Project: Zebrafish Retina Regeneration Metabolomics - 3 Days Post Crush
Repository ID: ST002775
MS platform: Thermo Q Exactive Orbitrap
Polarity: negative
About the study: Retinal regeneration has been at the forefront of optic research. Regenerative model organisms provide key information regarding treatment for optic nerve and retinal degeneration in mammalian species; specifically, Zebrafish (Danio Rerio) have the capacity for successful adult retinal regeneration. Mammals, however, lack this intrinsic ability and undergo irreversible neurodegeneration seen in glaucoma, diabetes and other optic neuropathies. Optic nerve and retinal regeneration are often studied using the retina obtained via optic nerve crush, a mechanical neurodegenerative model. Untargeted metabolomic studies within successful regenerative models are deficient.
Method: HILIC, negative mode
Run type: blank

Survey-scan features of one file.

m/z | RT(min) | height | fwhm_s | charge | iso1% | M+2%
380.256 | 12.45 | 4.6e4 | 30 | - | - | -
240.942 | 12.45 | 4.6e4 | 80 | - | - | -
131.989 | 12.45 | 4.3e4 | 41 | - | - | -
116.024 | 12.45 | 3.6e4 | 18 | - | - | -
202.906 | 12.47 | 1.2e5 | 9 | - | - | -
141.020 | 12.47 | 6.2e4 | 8 | - | - | -
139.014 | 12.47 | 4.1e4 | 37 | - | - | -
163.911 | 12.47 | 3.9e4 | 40 | - | - | -
217.003 | 12.47 | 3.8e4 | 18 | - | - | -
172.106 | 12.47 | 3.7e4 | 12 | - | - | -
168.986 | 12.49 | 1.3e5 | 48 | - | - | -
308.905 | 12.49 | 4.4e4 | 27 | - | - | -
417.901 | 12.49 | 3.9e4 | 12 | - | - | -
235.921 | 12.49 | 3.7e4 | 7 | - | - | -
110.975 | 12.49 | 3.5e4 | 17 | - | - | -
186.158 | 12.49 | 3.4e4 | 23 | - | - | -
138.910 | 12.50 | 2.1e5 | 63 | - | - | -
223.927 | 12.50 | 2.0e5 | 54 | - | - | -
339.924 | 12.50 | 9.5e4 | 44 | - | - | -
158.947 | 12.50 | 6.2e4 | 37 | - | - | -
203.056 | 12.50 | 5.6e4 | 26 | - | - | -
203.904 | 12.50 | 5.2e4 | 147 | - | - | -
183.102 | 12.50 | 4.6e4 | 43 | - | - | -
228.205 | 12.50 | 4.1e4 | 20 | - | - | -
133.016 | 12.52 | 4.9e4 | 37 | - | - | -
314.806 | 12.52 | 3.8e4 | 10 | - | - | -
116.914 | 12.54 | 6.7e4 | 40 | - | - | -
80.011 | 12.54 | 5.9e4 | 59 | - | - | -
116.946 | 12.54 | 3.8e4 | 15 | - | - | -
150.067 | 12.54 | 3.4e4 | 24 | - | - | -
208.098 | 12.54 | 3.0e4 | 6 | - | - | -
235.121 | 12.56 | 3.0e4 | 6 | - | - | -
316.983 | 12.57 | 4.5e4 | 18 | - | - | -
299.858 | 12.57 | 4.4e4 | 44 | - | - | -
461.016 | 12.57 | 4.0e4 | 10 | - | - | -
175.087 | 12.57 | 3.9e4 | 18 | - | - | -
116.941 | 12.61 | 8.5e4 | 39 | - | - | -
141.020 | 12.61 | 6.1e4 | 7 | - | - | -
158.959 | 12.61 | 5.4e4 | 17 | - | - | -
190.859 | 12.63 | 3.7e4 | 9 | - | - | -
141.030 | 12.64 | 3.7e4 | 16 | - | - | -
174.954 | 12.66 | 9.3e4 | 45 | - | - | -
191.007 | 12.66 | 7.1e4 | 55 | - | - | -
286.884 | 12.66 | 6.5e4 | 97 | - | - | -
323.814 | 12.66 | 4.7e4 | 15 | - | - | -
90.009 | 12.66 | 4.4e4 | 21 | - | - | -
207.946 | 12.66 | 4.3e4 | 8 | - | - | -
87.724 | 12.66 | 4.1e4 | 15 | - | - | -
113.925 | 12.66 | 3.2e4 | 13 | - | - | -
235.979 | 12.66 | 3.1e4 | 8 | - | - | -
498.971 | 12.68 | 5.3e4 | 31 | - | - | -
218.858 | 12.68 | 4.7e4 | 41 | - | - | -
184.937 | 12.68 | 4.6e4 | 32 | - | - | -
149.060 | 12.68 | 4.3e4 | 21 | - | - | -
243.900 | 12.68 | 4.0e4 | 26 | - | - | -
207.114 | 12.68 | 3.3e4 | 12 | - | - | -
203.032 | 12.68 | 3.1e4 | 8 | - | - | -
191.092 | 12.68 | 3.0e4 | 8 | - | - | -
123.055 | 12.70 | 5.5e4 | 142 | - | - | -
339.797 | 12.70 | 4.3e4 | 18 | - | - | -
288.899 | 12.70 | 3.1e4 | 10 | - | - | -
105.045 | 12.73 | 4.4e4 | 18 | - | - | -
243.010 | 12.75 | 2.1e5 | 85 | - | - | -
97.971 | 12.75 | 2.1e5 | 63 | - | - | -
132.991 | 12.75 | 1.0e5 | 53 | - | - | -
141.020 | 12.75 | 6.1e4 | 6 | - | - | -
143.964 | 12.75 | 3.9e4 | 12 | - | - | -
265.938 | 12.75 | 3.6e4 | 21 | - | - | -
158.892 | 12.75 | 3.5e4 | 10 | - | - | -
112.039 | 12.76 | 4.9e4 | 53 | - | - | -
116.947 | 12.76 | 3.4e4 | 6 | - | - | -
170.082 | 12.78 | 3.6e4 | 44 | - | - | -
133.016 | 12.80 | 4.9e4 | 17 | - | - | -
134.864 | 12.80 | 4.3e4 | 15 | - | - | -
314.806 | 12.80 | 4.2e4 | 8 | - | - | -
158.947 | 12.80 | 3.8e4 | 15 | - | - | -
158.956 | 12.80 | 3.5e4 | 18 | - | - | -
113.988 | 12.82 | 6.1e4 | 94 | - | - | -
143.034 | 12.82 | 4.1e4 | 12 | - | - | -
196.869 | 12.82 | 3.5e4 | 12 | - | - | -
110.024 | 12.83 | 4.1e4 | 10 | - | - | -
148.095 | 12.83 | 3.3e4 | 14 | - | - | -
192.911 | 12.85 | 4.2e4 | 27 | - | - | -
215.129 | 12.85 | 3.8e4 | 6 | - | - | -
168.836 | 12.85 | 2.9e4 | 15 | - | - | -
341.824 | 12.87 | 7.7e4 | 86 | - | - | -
236.871 | 12.87 | 4.6e4 | 30 | - | - | -
147.004 | 12.87 | 3.9e4 | 14 | - | - | -
90.027 | 12.87 | 3.5e4 | 18 | - | - | -
239.068 | 12.89 | 5.1e4 | 82 | - | - | -
176.127 | 12.89 | 4.4e4 | 18 | - | - | -
163.911 | 12.89 | 3.9e4 | 21 | - | - | -
251.149 | 12.89 | 3.8e4 | 34 | - | - | -
342.799 | 12.89 | 3.1e4 | 13 | - | - | -
390.295 | 12.90 | 5.0e4 | 24 | - | - | -
461.016 | 12.90 | 5.0e4 | 9 | - | - | -
162.019 | 12.90 | 4.1e4 | 45 | - | - | -
159.935 | 12.92 | 5.0e4 | 27 | - | - | -
352.225 | 12.92 | 4.8e4 | 21 | - | - | -
148.023 | 12.92 | 3.8e4 | 26 | - | - | -
